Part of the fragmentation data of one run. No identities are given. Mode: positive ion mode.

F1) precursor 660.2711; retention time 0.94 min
[97.0277]=4
[112.0494]=8
[115.0395]=18
[133.0480]=10
[148.0527]=4
[152.0574]=10
[166.1306]=4
[182.1174]=6
[198.9228]=4
[200.1261]=13
[210.1108]=10
[211.1225]=4
[218.1396]=25
[228.1223]=22
[229.0704]=6
[246.1332]=100
[247.1360]=23
[259.1107]=4
[264.1435]=10
[265.1599]=6
[267.0527]=4
[286.1435]=4
[332.1715]=4
[345.0463]=3
[355.1576]=4
[357.1636]=5
[378.1677]=4
[428.0299]=4
[431.7126]=4
[438.1218]=6
[445.8057]=4
[509.1816]=4
[510.2187]=10
[522.1664]=4
[596.2528]=6
[610.2230]=4

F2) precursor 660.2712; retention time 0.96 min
[86.0618]=5
[86.0980]=21
[97.0307]=36
[112.0504]=8
[115.0392]=18
[129.0999]=5
[136.0631]=7
[152.0548]=15
[164.1091]=13
[167.0394]=5
[172.1042]=5
[177.0540]=5
[200.1272]=7
[210.1111]=11
[218.1386]=7
[228.1255]=14
[229.0709]=11
[246.1339]=100
[247.1377]=15
[284.1594]=5
[285.0435]=5
[324.0090]=5
[327.6953]=5
[353.1685]=6
[357.1970]=5
[378.1808]=10
[386.2026]=6
[397.1995]=6
[433.8848]=5
[487.1282]=5
[511.1996]=7
[552.7195]=5
[568.2870]=6
[580.0137]=5
[598.7755]=6
[660.2614]=5

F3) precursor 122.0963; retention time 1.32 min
[77.0382]=53
[78.0823]=4
[78.9856]=12
[79.0542]=36
[80.0525]=7
[80.9472]=7
[81.0328]=12
[91.0124]=8
[91.0539]=5
[95.0496]=18
[103.0533]=73
[104.0548]=5
[105.0449]=10
[105.0694]=100
[106.0488]=5
[106.0737]=14

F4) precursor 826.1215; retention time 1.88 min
[138.0520]=2
[143.0785]=2
[188.0708]=25
[189.0734]=4
[205.0925]=7
[206.0995]=2
[227.0782]=2
[229.0792]=2
[249.0621]=5
[256.1378]=2
[301.9720]=2
[391.9693]=2
[399.2398]=2
[461.2147]=3
[470.0066]=2
[478.9918]=2
[521.5092]=2
[540.0179]=3
[543.0054]=2
[565.6581]=2
[576.0818]=2
[581.8595]=2
[600.5439]=2
[602.0565]=2
[621.7451]=2
[622.0262]=100
[623.0291]=13
[624.0345]=4
[643.2636]=2
[647.7775]=2
[668.7925]=2
[669.6083]=2
[684.9888]=2
[699.0066]=2
[716.2330]=2
[717.3993]=3

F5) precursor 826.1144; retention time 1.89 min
[115.0567]=2
[118.0679]=2
[152.0582]=3
[155.0807]=2
[159.0942]=4
[188.0699]=28
[189.0786]=4
[190.0831]=3
[190.1228]=3
[205.0969]=14
[206.0950]=6
[221.1216]=2
[249.0645]=2
[281.1222]=3
[336.9475]=3
[384.0046]=3
[387.1102]=2
[445.3500]=2
[460.8901]=2
[461.1757]=2
[469.9728]=3
[542.0453]=3
[562.8762]=2
[576.2396]=3
[587.0599]=3
[621.9661]=5
[622.0297]=100
[623.0278]=15
[631.1277]=2
[666.3603]=3
[671.5654]=3
[677.9378]=2
[680.5614]=4
[733.1403]=2
[738.9528]=2
[774.7154]=3

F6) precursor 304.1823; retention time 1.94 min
[84.0421]=6
[84.0822]=9
[91.0553]=6
[98.0598]=27
[106.0469]=6
[112.0179]=7
[116.0372]=7
[120.0791]=18
[138.0642]=11
[142.1028]=7
[144.0819]=16
[147.0866]=8
[156.0448]=7
[158.0923]=6
[175.0783]=8
[177.0935]=7
[181.1380]=8
[184.0096]=6
[185.0710]=8
[199.1233]=11
[200.1068]=15
[201.1147]=10
[203.1160]=7
[205.1254]=8
[208.0638]=7
[210.8962]=7
[212.1135]=7
[217.1312]=46
[228.0913]=7
[236.0489]=6
[245.1271]=100
[246.1291]=10
[247.1355]=6
[248.1376]=8
[289.1589]=6
[304.1791]=17

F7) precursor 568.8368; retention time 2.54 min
[84.0805]=6
[86.0976]=14
[127.0836]=6
[129.1022]=8
[133.0618]=6
[143.0801]=5
[155.0794]=5
[166.0930]=5
[171.1427]=3
[183.1482]=13
[185.0898]=5
[189.0866]=6
[197.1236]=3
[209.0978]=4
[211.1549]=6
[213.0882]=9
[215.1424]=4
[226.1192]=12
[227.1170]=4
[229.1522]=16
[230.1130]=100
[231.1150]=13
[268.1383]=5
[269.1339]=4
[286.1459]=7
[286.1742]=8
[339.2083]=10
[348.2041]=5
[381.2130]=4
[383.2257]=6
[399.2225]=14
[424.2906]=4
[450.2268]=4
[468.2475]=21
[469.2543]=5
[524.3005]=4

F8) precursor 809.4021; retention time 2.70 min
[86.0972]=23
[129.1068]=19
[133.1271]=13
[183.1501]=59
[211.1462]=43
[218.1496]=13
[230.1131]=18
[370.6775]=13
[415.2371]=33
[416.2434]=13
[428.1991]=17
[438.2350]=18
[457.2350]=14
[485.2320]=17
[492.7377]=16
[493.2660]=15
[503.2220]=13
[514.5524]=14
[521.9395]=14
[528.2547]=14
[546.2591]=18
[608.3877]=14
[633.8164]=22
[634.2443]=16
[640.2993]=16
[684.3932]=14
[708.3544]=22
[722.9923]=14
[730.6101]=13
[756.3299]=13
[788.9843]=20
[790.0112]=14
[800.9395]=18
[806.3473]=18
[806.4061]=22
[809.4039]=100

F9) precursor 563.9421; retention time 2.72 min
[82.0695]=14
[84.0823]=20
[86.0563]=13
[86.0974]=71
[110.0716]=18
[120.0807]=19
[129.1041]=41
[146.0619]=19
[183.1487]=40
[188.0720]=100
[201.1193]=13
[205.0988]=44
[212.0636]=13
[214.1221]=13
[229.1618]=15
[235.1221]=13
[236.1015]=18
[245.1337]=15
[247.1866]=13
[279.1649]=15
[313.1871]=17
[322.1400]=13
[323.1641]=19
[331.1197]=14
[334.1790]=13
[360.3745]=13
[364.9978]=13
[370.1735]=15
[397.2062]=16
[420.1844]=19
[455.1985]=16
[460.7002]=20
[493.7164]=15
[555.7692]=18
[557.2691]=14
[562.2317]=16

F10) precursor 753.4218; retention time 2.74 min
[86.0986]=17
[120.0787]=9
[215.1384]=28
[217.1327]=13
[220.1559]=7
[227.1024]=11
[248.0941]=7
[255.1446]=7
[284.1179]=8
[286.1563]=10
[313.1075]=7
[340.1578]=9
[344.1815]=100
[393.2523]=7
[406.1189]=7
[453.2340]=11
[465.2413]=14
[545.2937]=11
[588.3060]=35
[609.3332]=8
[620.3576]=7
[635.3367]=14
[636.3542]=11
[637.3403]=7
[638.3512]=7
[645.9709]=7
[653.3618]=26
[654.3701]=8
[670.8225]=7
[677.7639]=7
[684.8465]=7
[693.7983]=7
[709.5009]=9
[739.5897]=7
[751.3666]=10
[751.4187]=8

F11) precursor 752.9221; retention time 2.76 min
[87.1003]=15
[136.0745]=21
[189.0869]=20
[213.1245]=17
[215.1390]=69
[217.1425]=26
[219.1132]=15
[226.1169]=26
[228.1329]=19
[229.1597]=15
[268.1659]=18
[298.0950]=18
[312.1592]=20
[326.1657]=20
[341.1658]=23
[344.1828]=100
[406.7284]=18
[408.2425]=17
[433.1991]=21
[491.2466]=29
[508.2894]=19
[523.2568]=22
[538.7725]=15
[574.7366]=20
[588.2971]=41
[625.3658]=22
[628.3388]=16
[635.3604]=18
[636.3382]=16
[638.3364]=15
[639.3256]=21
[639.3653]=23
[647.3528]=17
[653.3650]=37
[658.2213]=18
[685.0327]=16

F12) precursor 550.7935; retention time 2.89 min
[86.0974]=30
[101.0730]=16
[133.0588]=16
[136.0751]=65
[155.0806]=15
[176.0742]=13
[183.1513]=16
[195.1488]=14
[213.0918]=20
[216.0887]=18
[226.1263]=30
[229.1162]=21
[230.1125]=100
[230.1637]=15
[231.1208]=17
[235.1432]=16
[236.1480]=15
[241.0360]=15
[245.1292]=15
[271.1717]=18
[276.0752]=13
[332.1549]=17
[337.2293]=29
[343.1750]=16
[365.2102]=40
[366.2240]=19
[371.1919]=16
[399.1987]=15
[409.1673]=15
[427.2650]=20
[431.9409]=16
[435.2799]=17
[436.2310]=19
[441.8537]=19
[498.4378]=15
[548.3597]=17

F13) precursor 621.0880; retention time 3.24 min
[186.9627]=3
[204.9747]=3
[227.1035]=3
[232.9797]=3
[287.9486]=10
[289.9371]=3
[290.0094]=6
[308.9341]=3
[311.9511]=3
[329.9638]=5
[331.9579]=9
[333.9493]=7
[351.9616]=10
[352.9464]=3
[353.9545]=3
[371.9696]=7
[373.9676]=3
[393.9722]=18
[395.9726]=3
[411.9828]=6
[413.9801]=15
[415.9719]=18
[416.9552]=3
[455.9865]=22
[457.9864]=9
[475.9956]=25
[476.9299]=4
[477.9891]=41
[478.9973]=3
[495.9984]=5
[537.9984]=4
[540.0059]=100
[541.0083]=10
[558.0137]=35
[559.0160]=4
[602.0176]=4

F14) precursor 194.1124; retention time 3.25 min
[88.9554]=11
[99.0409]=8
[106.0741]=6
[107.0486]=54
[113.0828]=4
[116.9694]=6
[129.9344]=5
[133.0260]=7
[133.9714]=7
[135.0432]=100
[137.0585]=3
[152.9620]=5
[154.0730]=8
[157.0188]=5
[163.9590]=7
[170.9609]=6

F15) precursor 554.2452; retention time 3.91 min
[84.9612]=2
[107.0868]=2
[128.9527]=1
[150.9359]=2
[158.9034]=1
[231.1188]=2
[266.8975]=1
[295.9322]=2
[312.8259]=1
[320.0429]=1
[330.1577]=1
[344.1975]=1
[363.2217]=2
[375.9592]=1
[386.9934]=1
[390.8478]=1
[400.9503]=3
[404.9211]=1
[408.2462]=1
[425.9358]=1
[430.0565]=1
[442.8053]=1
[463.2859]=1
[465.2202]=2
[484.2995]=2
[497.2415]=1
[497.3252]=1
[500.2119]=2
[518.1655]=1
[518.2146]=1
[521.4065]=2
[536.2395]=11
[538.2756]=1
[539.2481]=1
[554.2458]=100

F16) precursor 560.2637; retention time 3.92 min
[80.9461]=2
[86.0960]=2
[90.9798]=1
[120.9881]=2
[169.9890]=2
[218.9271]=2
[228.1066]=1
[245.1657]=2
[258.9101]=1
[282.8479]=2
[288.9089]=1
[295.2461]=2
[327.0961]=1
[337.2553]=1
[339.2505]=1
[350.8593]=1
[351.1999]=2
[376.9651]=3
[386.0240]=1
[388.8721]=2
[389.1574]=2
[416.1014]=2
[429.0068]=1
[458.2762]=2
[471.7997]=1
[473.0254]=2
[485.0115]=1
[499.0945]=2
[500.2191]=2
[506.2448]=2
[526.2477]=2
[540.2347]=1
[544.2358]=2
[554.2450]=1
[558.2317]=5
[560.2612]=100

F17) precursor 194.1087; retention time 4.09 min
[79.0521]=8
[81.9620]=10
[84.9598]=8
[103.0205]=6
[105.0662]=8
[107.0489]=43
[107.0839]=9
[135.0059]=7
[135.0453]=100
[136.0431]=11
[137.0511]=5
[143.0363]=8
[168.9297]=8

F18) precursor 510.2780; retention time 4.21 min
[137.0590]=3
[144.9931]=5
[178.8887]=5
[185.0599]=5
[192.9413]=5
[196.9011]=5
[198.9033]=4
[219.0449]=4
[269.2648]=6
[270.9166]=4
[304.9051]=5
[313.1318]=5
[316.8529]=4
[346.2125]=4
[349.9375]=7
[413.7587]=5
[417.2367]=5
[420.9695]=4
[422.7968]=4
[440.8730]=7
[446.0413]=5
[454.2407]=4
[456.2448]=10
[457.2545]=8
[465.2770]=6
[470.2069]=5
[480.8187]=4
[510.2825]=100

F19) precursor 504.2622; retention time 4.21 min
[110.0592]=9
[129.1080]=13
[171.1103]=6
[184.9040]=10
[207.0983]=10
[232.9274]=12
[254.9212]=8
[256.9040]=10
[274.9206]=10
[304.8997]=7
[311.0491]=9
[331.0366]=10
[402.0927]=6
[429.2343]=5
[440.9881]=7
[444.2733]=7
[458.2597]=11
[468.2224]=8
[471.1949]=9
[476.2747]=8
[486.2550]=9
[487.2196]=7
[487.2673]=7
[504.2611]=100

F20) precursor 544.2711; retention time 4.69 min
[90.9785]=9
[99.9862]=5
[128.9560]=10
[131.0396]=6
[183.9949]=5
[192.9261]=5
[200.9518]=8
[206.9340]=6
[232.9216]=5
[237.1051]=7
[272.8906]=10
[282.8404]=7
[297.9191]=9
[298.9058]=8
[310.8871]=6
[337.7960]=4
[338.7266]=8
[385.8289]=6
[393.2531]=6
[406.8346]=4
[418.9256]=5
[438.1863]=5
[497.2453]=9
[509.2537]=4
[542.2366]=5
[544.2653]=100

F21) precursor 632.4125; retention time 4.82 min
[147.1186]=1
[159.1135]=1
[193.1221]=1
[213.1647]=2
[241.1920]=1
[245.1531]=3
[247.1684]=2
[273.1873]=1
[319.2408]=2
[337.2516]=4
[355.2628]=100
[356.2669]=23
[357.2700]=4
[373.2735]=22
[374.2779]=8
[375.2811]=1
[401.7573]=1
[410.2602]=2
[410.7565]=1
[419.2646]=1
[419.7673]=1
[428.7693]=2
[429.2318]=3
[431.2758]=24
[432.2811]=5
[437.2672]=2
[447.2413]=19
[448.2429]=5
[449.2426]=1
[449.2861]=2
[450.2920]=1
[465.2539]=23
[466.2556]=7
[467.2567]=2
[483.2623]=7
[484.2676]=2

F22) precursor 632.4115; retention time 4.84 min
[159.1161]=1
[205.1211]=1
[213.1591]=3
[215.1801]=2
[245.1525]=2
[273.1908]=2
[319.2389]=2
[337.2493]=1
[355.2628]=100
[356.2660]=32
[357.2687]=5
[358.2651]=1
[373.2726]=22
[374.2759]=4
[375.2809]=2
[391.2791]=2
[401.2494]=1
[401.7591]=1
[410.2591]=3
[410.7610]=1
[419.2651]=5
[428.2674]=2
[428.7626]=1
[429.2271]=2
[431.2775]=20
[432.2786]=4
[435.2443]=1
[437.2644]=2
[447.2411]=14
[448.2436]=5
[449.2859]=2
[465.2527]=20
[466.2551]=6
[483.2622]=4
[484.2609]=1
[605.9026]=2

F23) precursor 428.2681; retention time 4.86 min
[107.0858]=1
[119.0874]=2
[145.1019]=2
[147.1168]=2
[159.1166]=3
[161.1306]=3
[167.1060]=2
[181.1236]=1
[185.1323]=2
[195.1360]=2
[199.1466]=2
[207.1361]=2
[209.1318]=1
[213.1638]=3
[227.1430]=2
[227.1772]=2
[241.1976]=2
[245.1532]=3
[247.1714]=1
[254.2034]=2
[259.1741]=2
[261.1858]=2
[273.1838]=2
[319.2408]=2
[337.2533]=2
[338.2545]=1
[355.2625]=100
[356.2664]=35
[357.2734]=4
[373.2759]=7
[374.2727]=2
[377.2466]=1
[393.2101]=4
[411.2235]=5
[412.2216]=2
[413.2671]=1

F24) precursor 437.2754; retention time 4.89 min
[145.1044]=7
[162.1269]=7
[173.1336]=5
[175.1489]=7
[187.1580]=11
[207.0923]=6
[209.0559]=5
[212.1555]=8
[213.1667]=8
[226.1749]=7
[227.1400]=7
[237.1779]=7
[241.1954]=5
[245.1502]=10
[254.2111]=9
[259.1854]=13
[271.2070]=12
[275.0705]=7
[287.2003]=9
[317.0745]=7
[324.1370]=5
[355.2642]=100
[356.2709]=14
[395.1746]=5
[407.1689]=7
[408.1684]=8
[409.1841]=67
[410.1891]=20
[411.2273]=8
[417.2352]=6
[425.1505]=8
[425.1948]=7
[427.1931]=52
[430.6631]=7
[434.2896]=43
[435.2679]=8

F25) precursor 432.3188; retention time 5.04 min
[90.9743]=39
[106.0720]=54
[119.0877]=36
[137.0419]=28
[158.0819]=44
[158.9656]=26
[162.9203]=40
[165.0889]=47
[175.0363]=35
[175.1498]=30
[180.9215]=35
[214.9168]=37
[226.9518]=28
[227.1799]=60
[229.1561]=75
[231.1721]=41
[232.9083]=48
[240.9566]=47
[242.9491]=34
[258.1953]=56
[268.2021]=24
[294.8769]=35
[316.9099]=57
[326.8770]=48
[362.8578]=55
[366.8901]=24
[374.8802]=26
[383.9018]=41
[386.2107]=47
[386.8972]=58
[412.1385]=47
[414.3013]=100
[429.2601]=36

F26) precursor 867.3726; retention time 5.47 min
[100.0214]=4
[120.0816]=3
[136.0838]=4
[173.0241]=3
[174.1223]=6
[205.0941]=3
[206.9095]=3
[217.1309]=4
[226.9805]=3
[242.9372]=3
[249.1564]=3
[284.1206]=7
[316.1579]=4
[326.8988]=3
[336.9234]=5
[339.1987]=4
[395.2625]=3
[398.8192]=4
[426.9029]=4
[437.1867]=9
[439.1949]=3
[444.7446]=4
[453.1651]=100
[454.1718]=27
[455.1675]=12
[458.1778]=3
[465.8031]=4
[482.2569]=5
[520.1696]=4
[534.8190]=4
[583.3235]=3
[618.3260]=3
[738.7216]=3
[790.7585]=4
[817.4234]=3
[823.9499]=4

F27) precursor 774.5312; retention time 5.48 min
[114.1030]=3
[128.9526]=4
[129.1035]=4
[132.9841]=4
[137.0979]=5
[158.9639]=12
[200.1138]=3
[226.9522]=3
[227.9615]=3
[236.1105]=3
[245.0865]=4
[266.8974]=3
[320.9635]=3
[348.7994]=3
[356.9039]=4
[403.0056]=3
[424.8471]=4
[428.8587]=3
[435.4777]=3
[437.1943]=100
[438.1516]=4
[438.1958]=45
[439.1963]=6
[459.1803]=4
[499.2646]=3
[511.0634]=3
[529.8381]=3
[537.0025]=3
[568.8701]=3
[572.2607]=4
[585.2908]=3
[589.9170]=3
[599.3822]=4
[610.7337]=4
[644.3284]=4
[696.7096]=3

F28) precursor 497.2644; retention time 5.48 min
[83.0602]=16
[90.9729]=10
[124.9913]=9
[143.0006]=7
[185.0087]=9
[200.1813]=8
[203.0249]=9
[211.0397]=14
[226.8913]=11
[226.9534]=15
[229.0522]=7
[240.9138]=12
[259.0602]=12
[273.9884]=16
[277.0775]=8
[290.8857]=10
[294.8738]=11
[300.8459]=8
[319.0806]=7
[323.9495]=13
[332.8919]=8
[336.1887]=12
[340.9763]=7
[365.0892]=8
[368.8455]=7
[372.8999]=9
[381.9561]=8
[390.1143]=8
[391.1796]=8
[394.2957]=7
[408.7986]=13
[437.1982]=100
[438.1987]=44
[453.2641]=10
[490.1637]=7
[495.2512]=10

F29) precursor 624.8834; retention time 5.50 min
[168.0023]=1
[245.9364]=2
[269.9330]=2
[311.9555]=1
[329.9619]=1
[331.9509]=1
[351.9645]=2
[373.9654]=1
[393.9742]=3
[413.9742]=3
[415.9724]=2
[455.9909]=3
[475.9901]=3
[477.9871]=5
[495.9977]=1
[540.0061]=13
[541.0206]=1
[558.0135]=4
[622.0291]=100
[623.0288]=21

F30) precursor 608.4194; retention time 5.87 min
[95.0870]=2
[135.1176]=3
[147.1156]=2
[149.1351]=2
[163.1483]=3
[193.1181]=2
[195.1395]=3
[201.1636]=2
[215.1786]=4
[223.1682]=2
[229.1975]=2
[235.1706]=2
[247.1699]=3
[249.1798]=3
[275.2037]=2
[321.2575]=3
[339.2666]=4
[357.2782]=100
[358.2824]=26
[359.2837]=5
[394.7656]=2
[403.2678]=3
[403.7740]=2
[412.2727]=7
[412.7773]=3
[413.2786]=2
[421.2791]=3
[431.2476]=17
[432.2498]=7
[449.2560]=26
[450.2697]=6
[467.2704]=12
[468.2717]=3
[599.4175]=4
[599.9157]=3
[608.4128]=2

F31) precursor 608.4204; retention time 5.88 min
[95.0863]=3
[133.0995]=2
[135.1204]=3
[147.1156]=1
[149.1354]=3
[181.1207]=2
[203.1811]=1
[211.1483]=2
[215.1813]=4
[221.1535]=2
[243.2085]=4
[247.1712]=2
[261.1846]=3
[275.2018]=3
[276.2049]=2
[321.2577]=5
[322.2658]=2
[339.2653]=6
[357.2793]=100
[358.2816]=29
[359.2838]=4
[394.2618]=4
[403.2649]=3
[403.7661]=2
[412.2723]=3
[413.2362]=3
[421.2765]=2
[431.2468]=16
[432.2536]=4
[449.2578]=19
[450.2601]=8
[451.2554]=1
[467.2672]=11
[468.2674]=3
[469.2786]=1
[608.4189]=2

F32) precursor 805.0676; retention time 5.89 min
[357.2798]=3
[415.2818]=100
[416.2854]=22
[417.2883]=2
[433.2917]=15
[434.2955]=3
[608.4191]=3
[608.9200]=2

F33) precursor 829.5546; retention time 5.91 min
[241.0808]=1
[271.2188]=1
[310.2129]=1
[311.1256]=1
[316.1224]=1
[415.2857]=11
[416.2827]=3
[433.2648]=2
[437.1940]=27
[437.2638]=100
[438.1937]=6
[438.2667]=23
[439.1896]=2
[439.2733]=3
[455.2766]=2
[468.2618]=2
[741.4244]=1
[757.5049]=3
[825.5197]=2
[827.5076]=1
[829.5555]=6

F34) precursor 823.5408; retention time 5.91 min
[152.0567]=4
[175.0331]=4
[212.1162]=5
[229.1151]=4
[383.2491]=6
[406.1746]=4
[415.2858]=10
[416.2908]=11
[417.2844]=10
[431.2561]=28
[432.2587]=8
[433.2536]=6
[434.2492]=7
[435.2348]=4
[437.1960]=21
[437.2643]=59
[438.2620]=9
[447.2429]=8
[449.2529]=33
[449.2984]=4
[450.2643]=9
[455.2654]=4
[466.2542]=4
[467.2610]=17
[472.2790]=4
[536.3377]=4
[550.3286]=4
[609.3881]=9
[609.8757]=6
[610.3850]=8
[618.3784]=11
[627.9057]=8
[641.2134]=5
[723.1147]=6
[757.5236]=5
[823.5396]=100

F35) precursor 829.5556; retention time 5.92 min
[184.0749]=3
[250.1084]=1
[357.2890]=1
[415.2840]=14
[416.2848]=4
[417.2996]=1
[432.2501]=1
[433.2866]=2
[434.2903]=2
[437.1470]=1
[437.1953]=37
[437.2642]=100
[438.1902]=4
[438.2679]=26
[439.2642]=3
[455.2813]=6
[456.2841]=3
[469.2762]=2
[628.4225]=1
[724.8514]=1
[743.6081]=1
[755.5209]=1
[757.5208]=5
[758.5209]=3
[823.5268]=1
[825.4260]=1
[825.5544]=1
[827.5276]=1
[829.5519]=10

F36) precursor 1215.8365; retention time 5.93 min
[431.2526]=2
[437.2638]=25
[438.2652]=3
[449.2520]=1
[467.2702]=1
[823.5406]=100
[824.0397]=2
[824.5424]=56
[825.5485]=12
[826.5485]=3
[827.5344]=2
[829.5582]=42
[830.5572]=9

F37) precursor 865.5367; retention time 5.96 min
[80.9474]=6
[82.9449]=7
[136.0455]=8
[158.0771]=8
[216.9222]=5
[266.1428]=6
[271.0586]=7
[274.1795]=8
[284.1256]=8
[415.2753]=6
[416.2747]=6
[437.2618]=45
[438.2706]=28
[451.2573]=6
[455.2794]=8
[456.2549]=7
[461.2484]=5
[473.1328]=5
[473.1720]=10
[473.2410]=100
[474.2392]=29
[475.2352]=65
[476.1675]=5
[476.2486]=6
[544.1564]=5
[557.1524]=5
[627.4098]=8
[631.6152]=5
[657.1959]=6
[660.2415]=6
[674.3420]=8
[695.1710]=6
[709.2475]=5
[825.5621]=6
[826.5309]=6
[846.5176]=6

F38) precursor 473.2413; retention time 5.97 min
[80.9491]=33
[81.0679]=14
[82.9447]=15
[139.0466]=9
[140.0649]=25
[203.1653]=11
[213.8435]=6
[308.8001]=9
[379.2435]=7
[383.1551]=8
[395.2182]=13
[398.2817]=8
[407.1653]=8
[410.9885]=5
[411.1979]=13
[413.2312]=14
[413.7367]=9
[415.2784]=100
[415.7936]=8
[416.2879]=41
[417.2809]=9
[429.2762]=6
[431.2475]=55
[432.2696]=12
[433.2961]=14
[435.2242]=7
[437.2605]=27
[438.2635]=17
[449.2578]=31
[451.2576]=9
[455.0347]=10
[457.2308]=10
[467.2721]=12
[468.2649]=7
[471.3074]=7

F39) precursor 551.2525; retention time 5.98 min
[80.9492]=3
[90.9777]=10
[95.0867]=5
[128.9530]=5
[155.0878]=5
[157.0851]=9
[162.9046]=4
[200.9565]=5
[216.9226]=5
[221.1172]=4
[232.9173]=5
[294.8753]=3
[321.2568]=5
[396.2290]=3
[413.1807]=4
[415.2830]=4
[431.2396]=7
[433.2569]=5
[437.2639]=100
[437.4506]=5
[438.2596]=21
[439.2766]=13
[443.3333]=4
[449.2821]=4
[456.2973]=3
[471.1600]=5
[484.3273]=4
[505.2536]=19
[506.2501]=4
[507.1916]=3
[517.2156]=5
[534.2339]=3
[535.2292]=5
[549.3481]=7

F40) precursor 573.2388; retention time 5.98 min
[157.0949]=7
[178.0587]=5
[181.0801]=4
[186.9475]=6
[211.1489]=6
[236.9310]=5
[304.9068]=6
[331.1758]=5
[388.9453]=4
[392.8738]=4
[398.2735]=6
[413.2421]=4
[416.2768]=4
[431.2624]=4
[437.1790]=5
[437.2610]=100
[438.2673]=18
[439.2769]=16
[449.2578]=4
[469.0469]=4
[478.2687]=5
[505.2508]=23
[506.2573]=6
[510.2654]=8
[549.1995]=4
[569.1743]=5
[573.2358]=21

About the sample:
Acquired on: maXis
Run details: strain: Propionibacterium acnes HL053PA2; run type: medium control; medium: fecal culture medium with bile salts; time: 72 h anaerobic incubation; extract: methanol; method: polar C18 reverse phase, positive ESI, maXis Q-ToF
Study: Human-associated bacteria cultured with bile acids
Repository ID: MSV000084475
